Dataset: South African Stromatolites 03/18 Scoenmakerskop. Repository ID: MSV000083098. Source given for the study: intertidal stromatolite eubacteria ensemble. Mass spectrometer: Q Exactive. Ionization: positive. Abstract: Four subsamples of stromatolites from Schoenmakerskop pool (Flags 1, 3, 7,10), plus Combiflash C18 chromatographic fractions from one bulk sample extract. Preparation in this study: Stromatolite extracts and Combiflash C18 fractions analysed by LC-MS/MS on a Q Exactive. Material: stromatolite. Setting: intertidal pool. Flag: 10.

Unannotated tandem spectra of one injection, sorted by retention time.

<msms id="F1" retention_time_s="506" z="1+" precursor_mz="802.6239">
<mz_values>802.6255 740.6163 715.5508 681.5435 619.4717 417.2974 184.0736 146.9820 140.0683 86.0967</mz_values>
<intensity_values>66 14 34 100 14 29 70 11 75 13</intensity_values>
</msms>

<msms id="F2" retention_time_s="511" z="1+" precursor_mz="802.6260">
<mz_values>802.6194 740.6181 715.5466 681.5437 619.4678 417.2990 184.0736 146.9819 140.0684 86.0965</mz_values>
<intensity_values>64 13 30 100 8 30 54 10 75 11</intensity_values>
</msms>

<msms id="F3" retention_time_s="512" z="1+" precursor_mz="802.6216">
<mz_values>802.6205 740.6157 715.5414 685.5411 681.5439 619.4665 417.2986 184.0735 140.0684 86.0967</mz_values>
<intensity_values>68 11 36 8 100 9 28 56 77 10</intensity_values>
</msms>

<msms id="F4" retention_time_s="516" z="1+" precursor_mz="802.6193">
<mz_values>802.6240 740.6145 715.5432 685.5364 681.5439 619.4706 417.2979 184.0736 140.0683 86.0967</mz_values>
<intensity_values>61 12 31 8 100 7 28 52 65 8</intensity_values>
</msms>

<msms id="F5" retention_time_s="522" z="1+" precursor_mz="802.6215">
<mz_values>802.6212 740.6194 715.5470 685.5427 681.5433 619.4670 417.2986 184.0735 140.0683 86.0966</mz_values>
<intensity_values>65 12 30 8 100 9 27 44 65 13</intensity_values>
</msms>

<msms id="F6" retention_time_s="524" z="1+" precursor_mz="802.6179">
<mz_values>802.6191 740.6135 715.5479 685.5449 681.5433 417.2970 377.3057 184.0735 140.0683 86.0966</mz_values>
<intensity_values>74 10 31 11 100 30 7 61 74 9</intensity_values>
</msms>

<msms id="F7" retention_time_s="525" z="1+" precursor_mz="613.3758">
<mz_values>613.3763 437.3257 159.0280 115.0864</mz_values>
<intensity_values>62 100 67 2</intensity_values>
</msms>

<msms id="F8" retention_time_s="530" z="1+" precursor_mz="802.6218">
<mz_values>802.6212 740.6252 715.5535 685.5396 681.5436 417.2982 377.3067 184.0734 140.0683 86.0968</mz_values>
<intensity_values>70 14 28 5 100 21 6 64 66 7</intensity_values>
</msms>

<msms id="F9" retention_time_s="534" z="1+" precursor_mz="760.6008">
<mz_values>760.6064 686.5687 673.5384 417.2988 391.2814 236.1495 184.0735 124.9999 113.0598 86.0966</mz_values>
<intensity_values>49 14 60 3 4 7 100 5 4 10</intensity_values>
</msms>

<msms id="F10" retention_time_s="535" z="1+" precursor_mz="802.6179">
<mz_values>802.6190 740.6158 715.5507 685.5362 681.5435 417.2980 377.3035 184.0736 140.0683 86.0966</mz_values>
<intensity_values>65 11 28 6 100 26 6 92 69 9</intensity_values>
</msms>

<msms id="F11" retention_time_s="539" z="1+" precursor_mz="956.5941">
<mz_values>956.5929 766.5438 648.2535 590.5125 389.0705 361.0750 347.0583 124.0283 119.0106 91.9046</mz_values>
<intensity_values>100 9 2 31 17 2 2 2 13 3</intensity_values>
</msms>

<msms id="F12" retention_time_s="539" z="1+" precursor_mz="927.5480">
<mz_values>649.2511 631.2404 617.2247 612.2469 599.2140 589.2308 588.2200 571.2196 529.2090 455.1715</mz_values>
<intensity_values>23 13 7 5 3 20 5 100 10 3</intensity_values>
</msms>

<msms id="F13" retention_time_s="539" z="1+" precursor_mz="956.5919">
<mz_values>956.5923 766.5441 715.3372 667.3936 590.5137 523.5326 389.0695 287.0804 231.0490 119.0107</mz_values>
<intensity_values>100 8 2 2 33 2 19 2 4 15</intensity_values>
</msms>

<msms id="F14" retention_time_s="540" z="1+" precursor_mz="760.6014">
<mz_values>760.6064 686.5693 673.5386 417.2975 391.2825 236.1494 184.0736 125.0000 113.0598 86.0966</mz_values>
<intensity_values>36 9 42 2 3 5 100 5 3 11</intensity_values>
</msms>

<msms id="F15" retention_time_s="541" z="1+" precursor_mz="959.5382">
<mz_values>681.2406 639.2309 621.2202 607.2042 589.1933 579.2084 563.2150 545.2065 507.2278 444.2134</mz_values>
<intensity_values>34 100 22 91 52 13 19 7 8 16</intensity_values>
</msms>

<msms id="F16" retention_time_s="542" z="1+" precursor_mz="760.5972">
<mz_values>760.6058 686.5696 673.5381 391.2818 236.1493 184.0735 124.9998 113.0598 86.0965</mz_values>
<intensity_values>30 7 33 2 5 100 5 3 11</intensity_values>
</msms>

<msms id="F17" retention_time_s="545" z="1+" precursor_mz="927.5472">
<mz_values>649.2512 634.2265 631.2399 617.2242 612.2455 589.2298 588.2213 571.2194 558.2111 529.2087</mz_values>
<intensity_values>30 4 13 7 5 22 5 100 4 10</intensity_values>
</msms>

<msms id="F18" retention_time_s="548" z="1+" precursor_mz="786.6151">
<mz_values>786.6210 712.5855 699.5540 417.2979 395.3164 184.0735 124.9999 113.0597 86.0966 85.0286</mz_values>
<intensity_values>37 11 56 7 2 100 5 4 10 3</intensity_values>
</msms>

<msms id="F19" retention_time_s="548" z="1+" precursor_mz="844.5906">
<mz_values>844.5902 757.5236 727.5119 723.5174 699.5183 459.2722 441.2610 387.2523 347.2198 184.0736</mz_values>
<intensity_values>13 23 17 100 11 7 5 6 48 6</intensity_values>
</msms>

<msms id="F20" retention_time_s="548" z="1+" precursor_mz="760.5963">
<mz_values>760.6061 686.5692 673.5381 391.2827 236.1495 184.0735 124.9999 113.0598 86.0966</mz_values>
<intensity_values>27 6 29 2 4 100 5 2 10</intensity_values>
</msms>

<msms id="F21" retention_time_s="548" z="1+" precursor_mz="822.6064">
<mz_values>804.5989 764.6391 540.3538 522.3433 516.3900 498.3786 252.1444 236.1489 184.0735 118.0863</mz_values>
<intensity_values>100 12 35 14 12 12 63 7 14 19</intensity_values>
</msms>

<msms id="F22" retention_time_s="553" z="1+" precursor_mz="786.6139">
<mz_values>786.6205 712.5851 699.5538 417.2976 184.0734 124.9999 113.0598 86.0966</mz_values>
<intensity_values>27 7 38 5 100 5 3 9</intensity_values>
</msms>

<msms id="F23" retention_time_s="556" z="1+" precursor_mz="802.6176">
<mz_values>802.6205 740.6114 715.5512 699.5499 685.5327 681.5434 417.2966 184.0735 140.0683 86.0967</mz_values>
<intensity_values>60 8 22 4 6 71 25 100 54 10</intensity_values>
</msms>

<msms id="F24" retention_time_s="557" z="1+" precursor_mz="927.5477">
<mz_values>649.2516 631.2412 617.2262 612.2411 589.2303 588.2224 571.2193 558.2126 529.2079 499.1949</mz_values>
<intensity_values>46 21 9 5 22 12 100 9 15 5</intensity_values>
</msms>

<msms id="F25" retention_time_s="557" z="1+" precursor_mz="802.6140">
<mz_values>802.6199 740.6179 715.5440 685.5328 681.5428 417.2969 236.1492 184.0736 140.0683 86.0966</mz_values>
<intensity_values>62 8 26 7 76 23 4 100 49 9</intensity_values>
</msms>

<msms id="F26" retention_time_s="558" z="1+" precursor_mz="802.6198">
<mz_values>802.6180 740.6130 715.5335 681.5435 417.2976 399.2856 377.3066 184.0735 140.0683 86.0967</mz_values>
<intensity_values>62 7 27 75 21 6 7 100 55 11</intensity_values>
</msms>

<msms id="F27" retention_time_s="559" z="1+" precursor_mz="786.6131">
<mz_values>786.6199 712.5851 699.5537 417.2977 313.2738 184.0734 124.9999 113.0598 86.0966</mz_values>
<intensity_values>22 7 30 4 2 100 5 2 11</intensity_values>
</msms>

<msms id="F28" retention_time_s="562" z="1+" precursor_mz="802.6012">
<mz_values>802.6089 743.5091 740.6186 715.5117 681.5420 561.4147 417.2961 347.2202 184.0736 140.0684</mz_values>
<intensity_values>37 5 5 100 38 7 8 30 54 29</intensity_values>
</msms>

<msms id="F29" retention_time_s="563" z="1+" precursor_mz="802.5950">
<mz_values>802.5984 715.5114 681.5436 561.4109 459.2704 417.2977 347.2199 184.0736 140.0683 113.0599</mz_values>
<intensity_values>34 100 29 7 6 7 35 38 19 5</intensity_values>
</msms>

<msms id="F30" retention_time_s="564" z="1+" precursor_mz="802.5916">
<mz_values>802.5943 743.5057 715.5118 681.5436 561.4117 417.2982 347.2197 184.0735 140.0682 113.0599</mz_values>
<intensity_values>24 4 100 18 6 5 31 27 12 4</intensity_values>
</msms>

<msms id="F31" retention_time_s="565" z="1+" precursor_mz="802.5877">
<mz_values>802.5905 743.5084 715.5117 681.5429 561.4124 459.2709 417.2976 347.2197 184.0772 140.0714</mz_values>
<intensity_values>27 4 100 17 5 4 4 33 21 10</intensity_values>
</msms>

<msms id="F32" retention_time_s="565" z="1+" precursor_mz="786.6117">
<mz_values>786.6197 712.5850 699.5536 417.2978 184.0734 124.9998 113.0597 86.0966</mz_values>
<intensity_values>20 5 27 3 100 5 2 11</intensity_values>
</msms>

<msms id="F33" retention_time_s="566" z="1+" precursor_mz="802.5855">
<mz_values>802.5886 743.5051 715.5115 681.5424 561.4150 459.2734 347.2196 184.0735 140.0683 113.0611</mz_values>
<intensity_values>24 5 100 13 6 4 32 19 8 4</intensity_values>
</msms>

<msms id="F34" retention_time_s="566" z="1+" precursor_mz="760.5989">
<mz_values>760.6058 686.5699 673.5380 391.2820 236.1495 184.0735 124.9999 113.0600 86.0966</mz_values>
<intensity_values>31 8 36 2 6 100 5 3 10</intensity_values>
</msms>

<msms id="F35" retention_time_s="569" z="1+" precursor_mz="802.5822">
<mz_values>802.5836 743.5064 715.5120 681.5419 561.4145 459.2733 347.2197 184.0736 140.0684 113.0598</mz_values>
<intensity_values>19 5 100 9 6 4 31 13 6 4</intensity_values>
</msms>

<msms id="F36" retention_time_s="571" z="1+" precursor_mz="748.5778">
<mz_values>748.5854 661.5007 645.5031 627.4963 488.3949 236.1496 185.0773 184.0735 140.0681 86.0967</mz_values>
<intensity_values>44 35 6 35 6 25 15 100 22 8</intensity_values>
</msms>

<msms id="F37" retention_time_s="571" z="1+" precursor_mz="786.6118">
<mz_values>786.6201 712.5852 699.5538 417.2978 184.0735 124.9999 86.0966</mz_values>
<intensity_values>20 5 28 3 100 5 10</intensity_values>
</msms>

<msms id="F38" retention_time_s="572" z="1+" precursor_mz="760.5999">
<mz_values>760.6061 686.5688 673.5375 417.2985 391.2817 236.1495 184.0735 124.9999 113.0598 86.0966</mz_values>
<intensity_values>38 9 44 2 3 6 100 5 4 9</intensity_values>
</msms>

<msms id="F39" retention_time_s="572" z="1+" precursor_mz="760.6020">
<mz_values>760.6059 686.5701 673.5379 391.2820 236.1492 184.0735 124.9998 113.0597 86.0966</mz_values>
<intensity_values>40 9 43 3 7 100 5 3 10</intensity_values>
</msms>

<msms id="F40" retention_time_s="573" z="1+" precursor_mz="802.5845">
<mz_values>802.5838 743.5031 715.5123 681.5444 561.4123 459.2721 347.2198 184.0735 140.0684 113.0599</mz_values>
<intensity_values>20 4 100 8 6 4 30 12 6 3</intensity_values>
</msms>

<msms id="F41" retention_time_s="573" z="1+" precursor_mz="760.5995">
<mz_values>760.6064 686.5705 673.5378 474.3717 391.2829 236.1496 184.0735 124.9998 113.0599 86.0966</mz_values>
<intensity_values>40 10 48 2 3 6 100 5 3 10</intensity_values>
</msms>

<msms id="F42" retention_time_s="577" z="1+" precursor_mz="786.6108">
<mz_values>786.6194 712.5851 699.5535 417.2975 184.0734 124.9999 86.0966</mz_values>
<intensity_values>17 4 22 3 100 5 10</intensity_values>
</msms>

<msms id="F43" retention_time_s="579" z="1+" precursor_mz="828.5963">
<mz_values>828.5973 769.5267 741.5280 725.5331 685.5036 587.4305 459.2716 347.2196 184.0735 113.0598</mz_values>
<intensity_values>19 4 100 3 3 7 5 27 9 3</intensity_values>
</msms>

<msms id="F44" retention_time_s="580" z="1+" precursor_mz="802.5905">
<mz_values>802.5888 715.5118 681.5432 459.2709 417.2986 347.2196 329.2094 184.0735 140.0685 113.0600</mz_values>
<intensity_values>40 100 22 6 6 15 6 39 17 5</intensity_values>
</msms>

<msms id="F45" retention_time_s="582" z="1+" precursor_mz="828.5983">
<mz_values>828.5933 769.5206 741.5276 725.5342 587.4277 459.2726 347.2194 184.0733 113.0596 85.0284</mz_values>
<intensity_values>19 4 100 4 6 7 25 7 3 3</intensity_values>
</msms>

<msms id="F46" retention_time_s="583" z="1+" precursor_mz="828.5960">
<mz_values>828.5965 769.5244 741.5281 725.5332 685.5025 587.4263 459.2730 347.2199 184.0736 113.0599</mz_values>
<intensity_values>20 3 100 3 3 7 6 23 7 3</intensity_values>
</msms>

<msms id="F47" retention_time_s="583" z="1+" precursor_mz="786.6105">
<mz_values>786.6198 712.5856 699.5541 417.2983 184.0735 125.0000 86.0966</mz_values>
<intensity_values>17 5 21 2 100 5 10</intensity_values>
</msms>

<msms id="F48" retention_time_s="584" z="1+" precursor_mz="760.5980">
<mz_values>760.6066 742.5970 686.5686 673.5377 552.5267 551.5233 236.1496 184.0735 124.9999 86.0966</mz_values>
<intensity_values>34 3 8 35 10 4 6 100 6 10</intensity_values>
</msms>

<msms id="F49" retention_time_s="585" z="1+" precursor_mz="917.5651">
<mz_values>917.5673 899.5613 639.2841 638.2753 625.2697 621.2711 606.2458 589.2433 579.2594 565.2455</mz_values>
<intensity_values>22 24 30 15 24 100 13 17 18 36</intensity_values>
</msms>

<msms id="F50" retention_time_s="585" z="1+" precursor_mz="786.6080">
<mz_values>786.6190 712.5856 699.5540 184.0735 124.9999 86.0966</mz_values>
<intensity_values>13 3 15 100 5 10</intensity_values>
</msms>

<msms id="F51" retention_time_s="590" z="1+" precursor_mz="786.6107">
<mz_values>786.6199 712.5857 699.5538 417.2983 184.0735 124.9999 86.0966</mz_values>
<intensity_values>17 4 21 3 100 5 11</intensity_values>
</msms>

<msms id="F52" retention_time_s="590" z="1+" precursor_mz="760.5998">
<mz_values>760.6083 742.5984 686.5699 673.5380 458.3842 391.2821 236.1495 184.0735 125.0000 86.0965</mz_values>
<intensity_values>35 3 8 43 3 3 5 100 5 10</intensity_values>
</msms>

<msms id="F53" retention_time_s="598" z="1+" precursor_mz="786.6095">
<mz_values>786.6208 712.5856 699.5539 417.2976 184.0735 124.9999 113.0597 86.0966</mz_values>
<intensity_values>23 6 32 4 100 5 2 10</intensity_values>
</msms>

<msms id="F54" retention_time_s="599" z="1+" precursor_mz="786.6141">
<mz_values>786.6207 712.5855 699.5539 417.2978 184.0735 124.9999 113.0598 86.0966</mz_values>
<intensity_values>27 7 38 5 100 5 3 11</intensity_values>
</msms>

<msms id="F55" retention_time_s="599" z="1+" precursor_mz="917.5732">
<mz_values>917.5667 899.5615 639.2818 638.2748 625.2632 621.2708 589.2449 579.2614 565.2455 500.2194</mz_values>
<intensity_values>16 21 33 12 13 100 19 13 22 10</intensity_values>
</msms>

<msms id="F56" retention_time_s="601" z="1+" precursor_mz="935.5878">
<mz_values>935.5886 657.2964 639.2827 597.2725 553.2817 551.2659 537.2522 536.2427 519.2390 451.2532</mz_values>
<intensity_values>100 10 66 9 16 55 12 12 19 16</intensity_values>
</msms>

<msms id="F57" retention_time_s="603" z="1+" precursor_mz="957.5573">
<mz_values>957.5655 679.2590 661.2659 647.2346 629.2324 615.2189 604.2169 592.2125 587.2194 574.2065</mz_values>
<intensity_values>6 14 8 100 6 6 20 6 6 97</intensity_values>
</msms>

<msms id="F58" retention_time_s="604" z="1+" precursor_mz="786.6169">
<mz_values>786.6216 712.5848 699.5538 417.2972 184.0735 125.0000 113.0597 86.0966 85.0286</mz_values>
<intensity_values>42 13 61 6 100 5 4 10 2</intensity_values>
</msms>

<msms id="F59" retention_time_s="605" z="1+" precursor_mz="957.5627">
<mz_values>679.2637 661.2626 647.2343 629.2405 604.2193 601.2658 592.2180 587.2236 574.2052 515.1887</mz_values>
<intensity_values>17 19 100 16 24 8 8 22 97 11</intensity_values>
</msms>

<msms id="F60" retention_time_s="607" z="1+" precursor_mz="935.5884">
<mz_values>935.5900 657.2939 639.2820 553.2800 551.2659 537.2529 536.2416 519.2394 465.2266 451.2567</mz_values>
<intensity_values>100 14 70 20 62 15 16 20 9 14</intensity_values>
</msms>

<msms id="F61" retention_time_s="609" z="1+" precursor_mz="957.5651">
<mz_values>957.5634 939.5553 679.2585 661.2646 647.2339 629.2401 604.2113 601.2689 587.2269 574.2061</mz_values>
<intensity_values>24 9 11 31 100 25 25 9 25 91</intensity_values>
</msms>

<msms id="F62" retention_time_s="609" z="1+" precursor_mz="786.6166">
<mz_values>786.6211 712.5851 699.5538 417.2973 395.3156 184.0735 124.9999 113.0597 86.0966 85.0288</mz_values>
<intensity_values>41 12 61 7 2 100 5 4 9 2</intensity_values>
</msms>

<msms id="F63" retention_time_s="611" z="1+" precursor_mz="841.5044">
<mz_values>841.5107 773.5176 615.4969 553.2898 519.2929 495.2933 218.0257 91.9081 91.9031 81.0701</mz_values>
<intensity_values>6 100 30 4 14 24 3 4 6 4</intensity_values>
</msms>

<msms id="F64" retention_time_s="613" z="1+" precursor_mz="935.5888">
<mz_values>935.5902 657.2951 639.2820 553.2827 551.2667 537.2520 536.2424 519.2403 451.2539 437.2354</mz_values>
<intensity_values>100 12 72 19 53 12 12 21 17 9</intensity_values>
</msms>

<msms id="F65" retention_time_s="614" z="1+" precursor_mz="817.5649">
<mz_values>817.5659 730.5329 539.2659 538.2601 495.2779 465.2303 451.2131 184.0739 91.9075 91.9024</mz_values>
<intensity_values>82 8 100 34 3 10 9 3 3 4</intensity_values>
</msms>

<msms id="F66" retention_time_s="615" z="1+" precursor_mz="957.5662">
<mz_values>957.5619 679.2557 661.2639 647.2341 629.2302 604.2175 601.2652 587.2256 574.2056 91.9033</mz_values>
<intensity_values>27 13 21 95 18 25 15 25 100 10</intensity_values>
</msms>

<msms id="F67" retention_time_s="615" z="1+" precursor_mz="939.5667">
<mz_values>939.5768 661.2644 643.2597 617.2717 611.2265 602.2521 585.2480 567.2361 553.2194 552.2136</mz_values>
<intensity_values>100 78 15 33 36 10 16 27 20 57</intensity_values>
</msms>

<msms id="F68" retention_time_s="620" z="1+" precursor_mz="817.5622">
<mz_values>817.5652 730.5339 539.2659 538.2592 537.2768 495.2797 466.2369 465.2318 451.2161 91.9048</mz_values>
<intensity_values>83 4 100 35 6 5 4 7 7 4</intensity_values>
</msms>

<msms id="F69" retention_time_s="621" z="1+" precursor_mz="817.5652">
<mz_values>817.5647 730.5301 612.3212 594.3154 539.2661 538.2582 537.2817 495.2767 465.2311 451.2172</mz_values>
<intensity_values>73 4 4 4 100 35 8 6 6 6</intensity_values>
</msms>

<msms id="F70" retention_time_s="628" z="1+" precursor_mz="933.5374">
<mz_values>891.5270 655.2698 615.2457 599.2173 587.2523 583.2183 555.2244 542.2151 527.2310 295.1452</mz_values>
<intensity_values>17 6 100 5 8 8 10 6 16 5</intensity_values>
</msms>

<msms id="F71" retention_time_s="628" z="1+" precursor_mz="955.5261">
<mz_values>955.5200 679.2388 647.2117 645.2207 627.2068 617.2587 603.2209 597.2346 555.1907 543.2009</mz_values>
<intensity_values>66 47 58 18 19 19 17 18 20 100</intensity_values>
</msms>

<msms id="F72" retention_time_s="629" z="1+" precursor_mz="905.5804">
<mz_values>905.5774 627.2824 595.2570 580.2338 579.2255 553.2433 551.2272 519.2015 517.2244 507.2013</mz_values>
<intensity_values>100 69 59 45 40 32 29 34 64 26</intensity_values>
</msms>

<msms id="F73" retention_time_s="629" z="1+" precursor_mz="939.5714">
<mz_values>661.2637 659.3592 629.2262 617.2700 611.2256 602.2487 587.2287 567.2366 556.1947 552.2102</mz_values>
<intensity_values>81 20 83 41 26 18 20 27 100 61</intensity_values>
</msms>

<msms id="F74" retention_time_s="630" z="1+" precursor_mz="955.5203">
<mz_values>955.5186 679.2383 647.2118 645.2223 627.2112 603.2211 597.2345 572.1895 555.1876 543.2007</mz_values>
<intensity_values>53 35 61 11 11 18 15 12 16 100</intensity_values>
</msms>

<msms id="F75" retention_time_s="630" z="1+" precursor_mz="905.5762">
<mz_values>905.5777 627.2817 595.2570 580.2318 579.2252 553.2453 551.2315 519.2018 517.2234 507.2025</mz_values>
<intensity_values>100 81 60 65 60 35 26 41 63 30</intensity_values>
</msms>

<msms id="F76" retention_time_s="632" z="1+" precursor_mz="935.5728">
<mz_values>657.2946 639.2815 617.2612 597.2664 557.2410 553.2792 551.2671 537.2479 519.2365 451.2506</mz_values>
<intensity_values>47 100 94 16 16 21 69 17 29 22</intensity_values>
</msms>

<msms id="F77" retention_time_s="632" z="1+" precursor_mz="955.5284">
<mz_values>955.5208 679.2394 677.2402 645.2205 627.2092 572.1902 555.1871 543.2006 523.1508 513.1772</mz_values>
<intensity_values>100 36 25 62 65 57 91 57 30 67</intensity_values>
</msms>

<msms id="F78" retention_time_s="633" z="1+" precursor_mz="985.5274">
<mz_values>985.5273 925.5014 903.5194 709.2462 677.2193 649.2267 627.2439 605.2368 573.2112 530.1943</mz_values>
<intensity_values>18 21 7 4 15 6 23 25 100 5</intensity_values>
</msms>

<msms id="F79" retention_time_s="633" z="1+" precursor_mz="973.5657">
<mz_values>973.5673 695.2707 663.2433 619.2567 605.1930 604.2296 561.2084 438.1447 285.1612 91.9070</mz_values>
<intensity_values>100 15 71 19 5 8 5 4 9 4</intensity_values>
</msms>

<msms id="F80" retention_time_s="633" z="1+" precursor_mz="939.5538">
<mz_values>661.2626 629.2259 617.2737 587.2211 569.2013 567.2356 556.1959 553.2172 552.2136 497.1829</mz_values>
<intensity_values>26 84 7 8 7 8 100 8 12 17</intensity_values>
</msms>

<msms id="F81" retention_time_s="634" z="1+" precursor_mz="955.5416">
<mz_values>955.5446 677.2450 645.2200 627.2091 609.1905 573.1971 572.1910 555.1865 523.1564 513.1770</mz_values>
<intensity_values>13 37 85 93 11 12 77 100 41 74</intensity_values>
</msms>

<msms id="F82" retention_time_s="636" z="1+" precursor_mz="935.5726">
<mz_values>935.5861 657.2958 639.2817 597.2681 553.2831 551.2642 537.2468 536.2424 519.2380 423.2165</mz_values>
<intensity_values>100 22 59 11 17 50 10 13 14 8</intensity_values>
</msms>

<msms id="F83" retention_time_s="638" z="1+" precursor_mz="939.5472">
<mz_values>661.2574 629.2252 629.1209 597.2078 587.2217 574.2073 569.2032 556.1954 497.1828</mz_values>
<intensity_values>5 70 4 3 5 3 7 100 15</intensity_values>
</msms>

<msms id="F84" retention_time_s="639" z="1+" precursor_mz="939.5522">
<mz_values>661.2623 629.2258 597.2065 587.2190 585.2440 574.2097 569.2065 556.1959 524.1714 497.1835</mz_values>
<intensity_values>12 81 3 3 2 3 9 100 4 14</intensity_values>
</msms>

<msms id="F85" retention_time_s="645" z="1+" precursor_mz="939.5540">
<mz_values>939.5593 661.2618 629.2255 587.2233 574.2048 569.2060 567.2410 556.1959 524.1730 497.1837</mz_values>
<intensity_values>9 12 75 5 3 6 3 100 4 12</intensity_values>
</msms>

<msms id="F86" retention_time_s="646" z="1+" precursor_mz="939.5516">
<mz_values>939.5567 661.2605 629.2259 611.2255 587.2242 569.2031 567.2393 556.1961 552.2112 497.1820</mz_values>
<intensity_values>14 16 66 5 6 11 6 100 7 16</intensity_values>
</msms>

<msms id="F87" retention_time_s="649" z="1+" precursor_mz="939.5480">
<mz_values>939.5552 663.2418 661.2617 629.2256 587.2211 569.2111 567.2379 556.1959 552.2133 497.1820</mz_values>
<intensity_values>29 15 26 73 10 19 15 100 12 17</intensity_values>
</msms>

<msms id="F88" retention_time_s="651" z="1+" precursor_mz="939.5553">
<mz_values>939.5638 661.2634 629.2261 619.2671 618.2644 617.2659 567.2371 556.1960 552.2128 497.1827</mz_values>
<intensity_values>28 31 74 18 20 13 17 100 15 15</intensity_values>
</msms>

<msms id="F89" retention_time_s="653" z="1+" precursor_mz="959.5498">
<mz_values>959.5508 681.2533 649.2275 605.2373 599.2507 567.2233 563.2264 545.2163 523.2338 502.2003</mz_values>
<intensity_values>53 41 76 16 15 10 13 100 11 7</intensity_values>
</msms>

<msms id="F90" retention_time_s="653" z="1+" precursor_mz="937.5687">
<mz_values>895.5582 617.2611 589.2657 585.2347 557.2399 544.2319 529.2464 298.1678 297.1601 282.1365</mz_values>
<intensity_values>15 100 7 13 13 6 19 4 6 3</intensity_values>
</msms>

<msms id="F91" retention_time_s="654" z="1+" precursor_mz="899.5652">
<mz_values>842.0344 766.7385 627.3180 609.3125 547.2337 432.2293 414.2191 311.1410 253.1329 81.0704</mz_values>
<intensity_values>6 6 100 30 8 65 11 8 6 7</intensity_values>
</msms>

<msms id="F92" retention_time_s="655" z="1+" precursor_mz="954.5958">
<mz_values>895.5585 617.2612 602.2403 589.2652 585.2362 557.2390 544.2313 529.2474 297.1600</mz_values>
<intensity_values>18 100 5 6 5 9 7 14 4</intensity_values>
</msms>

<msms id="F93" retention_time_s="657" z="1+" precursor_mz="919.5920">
<mz_values>919.5942 641.2975 640.2891 623.2779 622.2750 609.2713 594.2476 581.2763 535.2326 507.2398</mz_values>
<intensity_values>87 100 39 7 6 24 12 80 8 10</intensity_values>
</msms>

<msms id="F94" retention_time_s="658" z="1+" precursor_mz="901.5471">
<mz_values>901.5463 857.5168 625.2662 624.2586 591.2599 581.2410 565.2450 521.2181 491.2086 479.2081</mz_values>
<intensity_values>42 5 84 20 5 15 100 15 7 5</intensity_values>
</msms>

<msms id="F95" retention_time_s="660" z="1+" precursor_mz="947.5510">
<mz_values>947.5535 929.5352 671.2723 670.2618 653.2614 621.2321 593.2411 583.2538 565.2415 532.2095</mz_values>
<intensity_values>7 9 58 7 100 16 14 13 8 11</intensity_values>
</msms>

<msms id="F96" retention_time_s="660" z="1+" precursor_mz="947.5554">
<mz_values>929.5463 699.6445 671.2719 670.2667 653.2610 621.2352 611.2462 593.2397 583.2534 532.2103</mz_values>
<intensity_values>6 8 45 7 100 11 6 8 6 8</intensity_values>
</msms>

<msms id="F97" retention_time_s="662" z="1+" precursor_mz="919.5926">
<mz_values>919.5934 641.2969 640.2888 609.2715 594.2487 581.2759 580.2645 567.2560 566.2498 507.2404</mz_values>
<intensity_values>100 100 38 22 7 77 7 8 7 7</intensity_values>
</msms>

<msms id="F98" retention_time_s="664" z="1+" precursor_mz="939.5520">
<mz_values>939.5612 670.9812 661.2625 629.2260 587.2185 575.8961 569.2065 556.1962 497.1831 91.9066</mz_values>
<intensity_values>7 2 8 81 5 2 8 100 17 3</intensity_values>
</msms>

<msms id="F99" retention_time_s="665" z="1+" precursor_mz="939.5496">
<mz_values>939.5582 871.6100 661.2583 629.2271 570.2171 569.2085 556.1962 514.2302 497.1815 447.2579</mz_values>
<intensity_values>12 6 12 76 3 8 100 4 14 3</intensity_values>
</msms>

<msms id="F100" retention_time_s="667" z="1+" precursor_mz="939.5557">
<mz_values>939.5636 871.6064 661.2606 629.2280 570.2234 569.2042 567.2367 556.1959 514.2336 497.1809</mz_values>
<intensity_values>19 8 16 95 5 6 7 100 8 15</intensity_values>
</msms>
